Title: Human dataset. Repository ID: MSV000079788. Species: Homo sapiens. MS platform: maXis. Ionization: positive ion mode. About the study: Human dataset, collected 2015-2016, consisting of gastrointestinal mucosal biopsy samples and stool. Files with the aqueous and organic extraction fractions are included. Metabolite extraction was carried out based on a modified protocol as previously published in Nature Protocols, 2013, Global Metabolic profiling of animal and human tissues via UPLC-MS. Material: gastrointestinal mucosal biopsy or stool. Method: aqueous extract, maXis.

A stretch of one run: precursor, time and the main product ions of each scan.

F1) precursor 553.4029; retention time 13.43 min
144.080	7
210.934	7
244.847	6
256.818	7
264.276	6
270.290	8
282.288	7
298.363	7
300.297	10
313.186	100
313.225	7
314.189	29
315.204	20
321.313	6
381.062	8
462.492	7
491.418	7
497.294	6
536.504	7
551.375	13
551.646	10
553.402	43

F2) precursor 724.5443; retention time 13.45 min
109.103	6
119.088	13
121.104	10
135.123	6
159.120	7
161.135	7
175.151	6
184.078	6
266.288	8
267.292	10
269.233	11
279.277	11
280.277	9
330.288	9
337.280	11
361.282	100
362.285	34
364.269	31
523.484	6
583.524	9
585.533	6
721.518	6

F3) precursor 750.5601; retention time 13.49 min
121.103	20
129.057	19
164.011	25
171.122	23
184.077	88
184.104	18
185.082	19
307.305	19
361.281	100
362.284	19
364.268	43
385.287	20
387.300	84
388.303	43
390.281	27
464.320	18
606.569	24
609.529	23
611.547	27
705.514	18
748.569	28
748.661	18

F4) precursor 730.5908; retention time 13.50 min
95.087	4
121.106	10
123.118	3
125.005	3
135.119	8
153.130	3
155.013	4
163.150	4
184.078	56
185.079	5
265.259	4
294.321	6
307.309	5
308.307	11
337.281	6
338.287	4
339.298	100
340.300	25
392.303	14
393.303	4
586.534	4
589.576	9

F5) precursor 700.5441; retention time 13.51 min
107.087	3
121.104	4
124.019	4
133.103	7
136.020	4
149.135	6
155.014	5
261.266	4
263.244	7
266.291	8
279.273	5
306.287	8
313.283	5
321.252	3
337.282	100
338.283	23
364.267	21
365.271	8
438.316	3
529.532	3
559.523	9
560.533	7

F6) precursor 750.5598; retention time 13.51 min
107.089	15
108.094	15
109.104	16
121.104	23
133.104	16
135.119	16
137.100	16
184.077	73
185.080	15
279.277	17
361.282	100
362.285	35
364.268	14
387.302	57
388.306	18
390.282	35
392.297	16
609.545	17
709.531	19
747.623	14
748.544	16
748.636	14

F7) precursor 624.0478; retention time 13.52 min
331.962	2
393.980	3
413.986	2
415.983	3
455.998	5
476.006	4
478.002	4
540.019	12
541.025	2
558.031	4
622.045	100
624.049	3

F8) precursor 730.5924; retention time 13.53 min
109.104	6
112.126	4
149.136	3
184.077	53
185.081	6
247.248	3
265.261	5
290.298	3
294.322	6
295.321	4
307.308	18
308.302	13
309.305	4
338.290	3
339.298	100
340.302	24
368.327	5
392.301	23
393.306	5
586.544	3
589.565	8
590.568	4

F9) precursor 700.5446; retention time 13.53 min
69.007	5
95.090	7
107.091	5
123.121	7
147.124	5
163.152	7
245.230	6
263.243	6
266.290	15
267.302	5
279.275	10
306.284	6
337.282	100
338.284	47
339.292	8
364.272	37
365.277	8
438.306	7
460.291	6
559.524	8
560.529	12
561.542	7

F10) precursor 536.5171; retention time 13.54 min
135.118	4
224.239	4
236.239	6
245.226	5
250.258	16
252.274	11
262.259	100
262.296	6
262.321	5
263.264	24
264.273	51
265.274	10
280.270	10
281.272	9
282.286	10
318.813	5
335.181	5
441.231	8
490.304	5
518.496	7
519.549	5
533.362	5

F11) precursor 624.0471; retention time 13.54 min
393.980	4
413.989	2
415.981	3
455.998	4
476.005	3
478.001	5
540.020	13
558.029	4
622.046	100
624.052	3

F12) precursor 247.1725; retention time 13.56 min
99.973	11
107.061	9
108.071	8
113.144	8
115.053	8
115.942	8
124.089	100
125.091	9
133.065	6
148.090	21
149.096	8
158.975	8
162.907	7
165.117	29
166.989	6
181.183	9
189.115	6
190.158	10
192.992	8
204.858	8
206.140	8
241.885	7

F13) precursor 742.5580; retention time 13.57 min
108.096	6
117.837	5
158.970	5
164.015	5
184.051	7
184.077	100
184.115	4
247.241	5
263.244	8
265.262	6
339.302	7
341.316	5
491.251	5
577.528	5
578.516	5
601.535	18
602.531	15
603.546	22
603.631	5
604.549	9
605.563	14
703.475	12

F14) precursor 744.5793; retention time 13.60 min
98.987	4
109.105	4
111.082	4
121.107	4
123.117	6
135.115	4
164.011	4
184.077	100
201.165	4
219.216	3
261.047	3
265.260	6
267.277	5
337.277	4
339.298	4
341.323	5
601.534	12
602.545	4
603.544	13
604.551	7
605.565	17
606.576	4

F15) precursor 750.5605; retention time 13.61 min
111.082	16
119.091	16
120.968	16
121.103	22
147.119	19
184.079	50
203.184	26
204.185	15
269.230	19
330.286	14
359.263	36
361.282	100
362.288	27
364.270	20
387.296	33
390.288	19
546.503	15
605.570	19
606.557	21
609.536	21
611.550	37
709.534	14

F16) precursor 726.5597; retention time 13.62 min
107.090	7
109.107	8
135.119	20
175.152	9
199.154	9
247.256	12
287.240	7
294.319	10
307.305	21
330.285	8
335.261	8
337.282	38
338.286	10
339.299	100
361.283	40
362.286	12
363.297	11
364.271	20
390.287	11
392.300	23
585.537	18
589.569	11

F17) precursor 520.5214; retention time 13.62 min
158.968	11
169.027	9
191.906	10
195.122	10
238.259	22
250.019	10
250.260	100
252.273	22
253.290	13
264.275	41
265.279	10
268.269	30
269.282	9
282.284	14
284.291	11
299.990	12
340.783	10
363.185	11
408.463	10
476.316	9
476.491	9
517.422	9

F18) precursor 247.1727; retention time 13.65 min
100.947	9
100.963	6
107.061	11
116.989	7
123.084	5
124.090	100
125.093	10
132.997	5
139.081	7
148.091	27
148.112	5
150.068	7
157.887	8
160.994	5
163.100	6
165.117	11
169.153	6
188.083	8
189.009	6
189.119	7
202.114	5
207.134	5

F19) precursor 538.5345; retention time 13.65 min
252.276	12
253.279	2
256.270	3
264.275	100
265.277	22
266.282	4
282.285	21
283.290	4
520.518	4

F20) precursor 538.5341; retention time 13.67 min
252.275	15
253.281	4
256.269	3
264.276	100
265.279	23
266.281	5
282.286	19
283.288	6
502.523	2
520.523	4

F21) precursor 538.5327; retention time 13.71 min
252.275	13
253.278	3
256.272	3
264.275	100
265.278	22
266.281	3
282.285	18
283.290	6
520.519	2
521.528	2

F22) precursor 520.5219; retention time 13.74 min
145.106	4
252.276	20
257.268	5
264.275	100
265.281	15
266.279	7
275.172	4
282.287	18
283.286	8
284.000	3
301.182	4
304.285	4
329.131	4
335.101	4
339.065	4
351.970	5
363.338	4
370.202	4
373.349	4
502.512	4
517.469	4
520.522	6

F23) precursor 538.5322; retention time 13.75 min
252.275	12
253.278	3
256.269	3
264.275	100
265.279	21
266.288	2
282.286	18
283.289	3
284.301	2
520.521	4

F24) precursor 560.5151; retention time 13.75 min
171.121	10
175.136	13
184.888	8
240.977	8
256.020	11
264.195	14
264.277	9
267.286	8
275.786	8
297.280	8
300.817	9
384.282	8
385.241	9
393.265	8
426.372	11
437.261	8
471.422	8
478.353	8
505.147	9
543.396	8
558.358	11
560.516	100

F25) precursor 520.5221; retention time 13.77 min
60.920	3
95.087	3
96.080	2
108.088	2
133.084	3
169.033	2
193.208	3
251.051	2
252.276	13
256.274	2
264.225	2
264.276	100
265.278	16
266.919	3
282.286	17
283.291	4
350.209	3
459.104	3
481.306	2
490.523	2
502.509	3
520.521	4

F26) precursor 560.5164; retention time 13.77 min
123.122	7
158.963	8
158.983	9
165.096	9
177.141	7
198.068	11
235.953	8
256.077	10
264.269	8
273.072	8
282.337	8
284.821	8
287.164	8
335.134	7
351.311	9
364.225	9
377.267	8
517.431	9
526.870	7
539.538	8
558.494	8
560.515	100

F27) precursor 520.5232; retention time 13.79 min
135.117	2
252.276	11
253.279	3
256.272	2
264.276	100
265.280	17
282.285	15
283.288	3

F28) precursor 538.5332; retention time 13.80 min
252.275	11
253.278	2
256.269	2
264.276	100
265.279	18
282.287	16
283.290	3
520.522	3

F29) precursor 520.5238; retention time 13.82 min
252.276	17
253.279	4
256.269	2
264.276	100
265.278	20
266.287	3
282.287	15
283.287	5
520.519	5

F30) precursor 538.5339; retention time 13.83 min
252.275	10
256.270	2
264.276	100
265.279	19
266.283	2
282.287	15
283.290	3

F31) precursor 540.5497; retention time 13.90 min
109.103	3
240.268	2
252.276	14
253.280	2
254.291	4
256.270	17
257.273	5
264.275	100
265.278	28
266.289	13
267.297	4
282.287	17
283.290	7
284.302	19
285.305	6
302.311	3
504.527	3
505.530	2
520.520	3
522.539	18
523.540	6
524.546	2

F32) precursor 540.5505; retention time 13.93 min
240.272	3
252.276	16
254.291	10
256.271	52
257.272	6
264.276	100
265.281	17
266.292	47
267.295	10
282.287	17
283.290	11
284.303	64
285.307	22
302.316	11
303.318	4
504.527	9
505.532	4
520.520	6
522.539	66
523.542	26
525.542	4
540.550	9

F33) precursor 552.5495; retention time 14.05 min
71.944	9
129.107	8
134.986	7
138.110	9
184.901	7
250.258	15
251.294	7
252.272	18
254.107	7
256.963	7
264.276	100
265.277	17
270.289	9
278.294	24
282.292	11
283.211	8
283.301	8
284.306	7
351.107	7
459.950	9
517.528	7
550.650	11

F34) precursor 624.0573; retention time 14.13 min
393.981	4
413.988	3
415.988	3
456.003	4
476.008	3
478.005	8
540.023	14
541.027	3
558.036	5
622.050	100
624.055	3

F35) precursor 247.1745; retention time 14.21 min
78.896	8
107.064	6
109.074	9
117.966	7
123.121	8
124.091	100
125.093	22
128.063	7
136.097	10
144.058	8
145.067	9
148.091	28
157.065	9
176.123	6
188.145	10
189.119	10
189.235	9
204.127	6
205.114	6
213.093	9
216.183	11
230.153	6

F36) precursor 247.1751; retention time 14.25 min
45.955	13
107.063	14
119.061	9
124.092	100
125.095	23
148.094	26
149.086	10
165.115	9
166.124	7
176.129	10
184.043	9
185.042	6
187.103	7
189.014	9
189.117	13
190.125	14
202.147	8
207.129	8
229.171	9
230.150	6
245.170	8

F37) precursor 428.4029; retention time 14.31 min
107.971	7
135.119	7
149.040	8
158.970	8
162.916	7
174.999	8
191.094	8
199.935	12
293.222	7
303.315	7
316.175	7
326.171	13
337.197	7
343.955	7
361.254	7
371.259	8
372.233	9
373.246	7
412.389	11
426.308	10
426.341	7
428.404	100

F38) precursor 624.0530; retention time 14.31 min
331.963	3
351.966	2
393.984	6
415.987	2
456.006	3
478.009	5
540.028	13
541.023	3
558.037	4
622.053	100
622.189	2
624.051	3

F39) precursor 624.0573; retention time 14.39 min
125.995	3
331.967	2
353.968	2
393.987	5
415.986	4
456.005	3
476.013	3
478.006	5
540.025	15
558.040	4
622.053	100
622.140	3
624.062	4

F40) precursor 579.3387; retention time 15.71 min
128.956	13
158.980	10
189.000	12
249.928	11
251.300	9
294.929	10
309.130	10
327.221	26
328.221	13
331.163	10
341.101	9
343.215	9
373.219	12
374.226	19
386.929	15
407.123	10
477.252	10
554.318	12
575.725	11
576.407	10
577.370	18
579.339	100

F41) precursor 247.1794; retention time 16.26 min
107.067	8
108.068	3
124.093	100
125.096	9
148.094	36
149.096	3
165.122	11
189.123	6

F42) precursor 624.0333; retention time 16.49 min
331.953	2
393.969	3
413.975	3
455.986	3
475.992	4
477.988	6
540.004	16
541.008	2
558.016	5
622.029	100
624.034	2

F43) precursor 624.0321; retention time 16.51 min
393.970	3
413.977	2
415.972	2
455.985	2
475.992	3
477.990	4
540.005	12
558.014	5
622.029	100
624.030	2

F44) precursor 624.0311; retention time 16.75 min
393.970	3
413.975	2
455.985	3
475.993	2
477.988	4
540.004	12
558.014	4
622.029	100
624.031	3

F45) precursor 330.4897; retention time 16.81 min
162.874	13
172.861	66
189.873	17
190.871	100
194.938	13
200.867	23
201.865	38
202.872	29
202.893	18
208.880	31
209.882	18
217.859	15
218.864	31
219.896	25
226.892	52
235.867	16
236.878	15
244.868	13
246.859	25
247.860	16
264.874	23
282.884	24

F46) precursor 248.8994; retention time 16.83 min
105.035	10
113.965	17
115.958	100
117.961	9
122.970	13
128.897	11
133.913	11
133.966	31
137.065	9
138.894	9
139.006	12
146.908	13
164.933	11
166.914	10
172.923	11
174.898	12
175.916	9
183.917	9
185.928	16
198.874	9
204.938	12
210.917	9

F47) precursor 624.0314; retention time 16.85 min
393.969	3
413.975	2
455.986	2
475.992	3
477.987	5
540.004	12
558.015	4
622.029	100
624.031	2

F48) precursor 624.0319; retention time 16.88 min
393.969	3
455.985	3
475.992	3
477.988	4
540.005	11
558.014	4
622.029	100

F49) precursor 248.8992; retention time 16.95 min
113.973	12
115.959	100
124.085	20
125.091	12
131.989	11
133.969	33
136.933	10
148.082	13
148.909	10
155.967	11
156.922	11
157.895	11
165.913	18
165.991	11
168.926	15
172.860	16
172.898	11
174.895	16
177.917	19
199.864	11
227.878	11
244.886	11
